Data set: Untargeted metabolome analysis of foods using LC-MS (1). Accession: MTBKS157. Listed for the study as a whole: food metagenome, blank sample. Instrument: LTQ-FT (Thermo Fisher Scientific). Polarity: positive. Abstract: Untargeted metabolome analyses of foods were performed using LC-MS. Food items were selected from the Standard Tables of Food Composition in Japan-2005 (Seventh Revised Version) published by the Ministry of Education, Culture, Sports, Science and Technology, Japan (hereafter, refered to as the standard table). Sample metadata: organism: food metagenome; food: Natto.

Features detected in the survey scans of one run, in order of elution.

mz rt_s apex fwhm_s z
959.681 1561 1.9e5 58 -
752.362 1566 2.5e5 20 -
613.390 1566 1.7e5 24 -
966.444 1566 1.4e5 38 -
534.240 1570 1.1e6 24 1
699.317 1570 2.6e5 20 -
507.217 1570 1.6e5 16 -
485.187 1570 1.5e5 20 -
454.170 1574 8.4e5 24 1
289.091 1574 2.5e5 24 -
543.312 1574 1.8e5 19 -
385.196 1578 3.3e5 39 1
494.233 1578 3.1e5 27 -
807.352 1581 3.6e5 23 -
536.244 1581 2.9e5 27 -
459.237 1581 2.8e5 31 -
276.107 1581 1.7e5 19 -
600.812 1581 1.5e5 15 -
637.257 1585 1.6e5 23 -
570.228 1585 1.3e5 15 -
967.410 1585 1.3e5 58 -
316.186 1589 6.7e5 27 -
635.314 1589 3.6e5 19 1
592.271 1589 2.4e5 23 -
445.228 1589 1.9e5 27 -
521.245 1589 1.8e5 19 -
335.676 1593 3.2e5 19 -
575.301 1593 2.1e5 31 -
897.465 1593 1.9e5 54 1
672.390 1593 1.7e5 19 -
559.344 1593 1.5e5 19 -
937.422 1593 1.5e5 27 -
614.387 1597 2.7e5 23 1
439.181 1597 2.5e5 23 -
849.412 1597 1.7e5 127 -
703.399 1597 1.4e5 19 -
644.395 1601 2.2e5 31 -
554.293 1601 1.5e5 24 -
609.326 1601 1.5e5 20 -
220.118 1601 1.3e5 42 -
360.212 1604 7.9e5 27 -
342.156 1604 3.4e5 39 1
601.307 1604 2.3e5 19 -
474.257 1604 1.5e5 20 -
356.715 1604 1.3e5 51 2
329.181 1608 2.5e5 16 -
493.269 1608 2.0e5 16 2
483.728 1608 1.3e5 31 -
389.202 1612 6.8e5 97 -
662.334 1616 8.4e5 20 1
288.191 1616 8.0e5 35 1
543.349 1616 6.8e5 20 1
272.178 1616 5.7e5 23 -
449.197 1616 3.3e5 16 -
809.326 1616 3.1e5 20 -
194.139 1616 2.4e5 20 -
898.375 1616 2.1e5 16 -
618.270 1616 2.0e5 23 -
434.195 1616 1.5e5 93 -
750.199 1616 1.4e5 31 -
246.145 1620 1.1e6 51 1
558.287 1620 9.6e5 27 1
771.311 1620 2.1e5 93 -
261.144 1624 1.2e6 77 -
589.292 1624 5.3e5 23 -
599.375 1624 3.5e5 27 1
846.418 1624 2.5e5 31 -
295.150 1624 1.9e5 19 -
601.808 1624 1.5e5 31 -
639.349 1624 1.4e5 23 -
348.165 1628 1.0e6 20 -
772.384 1628 7.8e5 24 1
386.695 1628 6.9e5 24 2
566.292 1628 3.3e5 20 -
401.205 1628 1.8e5 43 -
490.253 1628 1.8e5 16 -
528.274 1628 1.6e5 58 -
283.650 1628 1.5e5 20 -
519.240 1632 8.6e5 23 -
318.165 1632 2.8e5 93 -
843.093 1632 1.9e5 90 -
426.150 1632 1.7e5 20 -
617.274 1632 1.3e5 23 -
430.264 1632 1.3e5 23 -
402.716 1636 1.3e6 19 2
804.428 1636 1.1e6 19 1
529.298 1636 7.9e5 23 1
419.250 1636 2.8e5 27 -
619.280 1636 1.7e5 19 -
262.148 1636 1.6e5 66 -
561.194 1636 1.6e5 16 -
467.178 1640 4.3e5 31 1
590.282 1640 2.5e5 31 -
338.170 1640 1.5e5 90 -
504.228 1640 1.3e5 78 -
332.181 1643 3.6e5 23 -
433.264 1643 1.4e5 23 -
276.155 1643 1.4e5 27 -
937.421 1643 1.3e5 23 -
324.155 1647 7.0e5 27 1
273.180 1647 4.1e5 27 -
343.197 1647 1.9e5 34 -
688.311 1647 1.4e5 19 -
675.333 1647 1.3e5 93 -
407.192 1651 2.5e5 27 -
334.160 1651 2.4e5 27 -
330.238 1651 2.4e5 23 -
483.731 1651 1.5e5 66 2
311.123 1651 1.3e5 15 -
589.279 1651 1.3e5 27 -
519.313 1655 6.5e5 23 -
487.251 1655 5.1e5 27 -
244.657 1659 5.3e5 24 2
809.326 1659 5.1e5 20 -
488.305 1659 4.9e5 19 -
237.123 1662 9.7e5 24 -
382.161 1662 2.8e5 20 -
552.314 1662 1.8e5 27 -
288.167 1662 1.7e5 20 -
247.129 1666 8.5e5 35 1
1102.443 1666 6.4e5 20 2
224.139 1666 4.0e5 24 -
431.748 1666 2.7e5 16 2
493.270 1666 2.4e5 20 -
591.371 1666 2.1e5 20 -
331.169 1666 2.1e5 24 -
415.254 1666 1.7e5 16 -
223.107 1671 6.1e5 28 1
661.330 1671 3.3e5 28 -
527.756 1671 2.9e5 20 -
568.329 1671 1.6e5 20 -
385.226 1675 1.1e6 24 2
396.176 1675 3.0e5 101 1
430.230 1675 2.0e5 20 -
350.171 1675 1.4e5 36 -
530.236 1679 4.7e5 113 1
769.454 1679 3.5e5 20 -
310.655 1679 3.2e5 39 2
346.197 1679 2.5e5 28 -
615.297 1679 2.2e5 82 -
358.197 1679 2.2e5 28 -
407.264 1679 1.8e5 16 -
299.652 1679 1.3e5 20 -
249.126 1679 1.3e5 27 -
202.143 1682 6.0e5 28 -
328.853 1682 4.5e5 12 -
358.244 1682 2.8e5 23 -
319.140 1682 2.8e5 23 -
286.175 1682 2.2e5 28 -
695.372 1682 2.1e5 24 -
220.118 1682 1.8e5 23 -
659.335 1682 1.3e5 24 -
620.304 1686 1.1e6 39 1
655.856 1686 6.6e5 23 -
422.249 1686 4.3e5 20 -
452.259 1686 3.2e5 20 -
279.133 1686 3.1e5 24 -
408.175 1686 2.1e5 28 -
805.389 1686 1.7e5 82 -
374.203 1690 4.6e5 36 -
408.233 1690 2.5e5 20 -
409.170 1690 1.3e5 23 -
534.349 1694 1.0e6 23 1
663.428 1694 1.0e6 19 1
189.123 1694 9.9e5 38 -
564.359 1694 9.0e5 23 -
435.281 1694 8.0e5 31 1
405.270 1694 6.9e5 31 1
281.149 1694 6.1e5 39 -
520.333 1694 2.9e5 19 -
510.220 1694 2.4e5 101 -
377.239 1694 1.4e5 23 -
804.381 1698 3.6e5 78 -
380.181 1698 3.6e5 19 -
421.265 1698 3.4e5 23 -
465.291 1698 3.1e5 27 -
541.299 1698 3.0e5 19 -
244.165 1698 1.3e5 27 -
679.259 1702 7.0e5 93 1
551.294 1702 3.3e5 15 -
423.208 1702 1.9e5 15 -
909.454 1702 1.5e5 39 -
533.256 1706 8.0e5 125 1
415.234 1706 4.2e5 19 -
513.284 1709 5.8e5 15 2
616.331 1709 4.6e5 15 -
366.166 1709 4.3e5 26 -
462.219 1713 1.2e6 150 -
590.280 1713 4.4e5 125 -
595.270 1713 4.0e5 15 -
1036.496 1713 2.6e5 82 -
678.357 1717 1.3e6 19 1
555.297 1717 9.2e5 23 3
911.554 1717 8.1e5 15 -
578.248 1717 4.7e5 16 -
447.243 1717 3.2e5 19 -
688.423 1717 2.9e5 19 -
799.422 1717 2.0e5 26 1
244.129 1717 1.8e5 15 -
400.215 1717 1.7e5 23 -
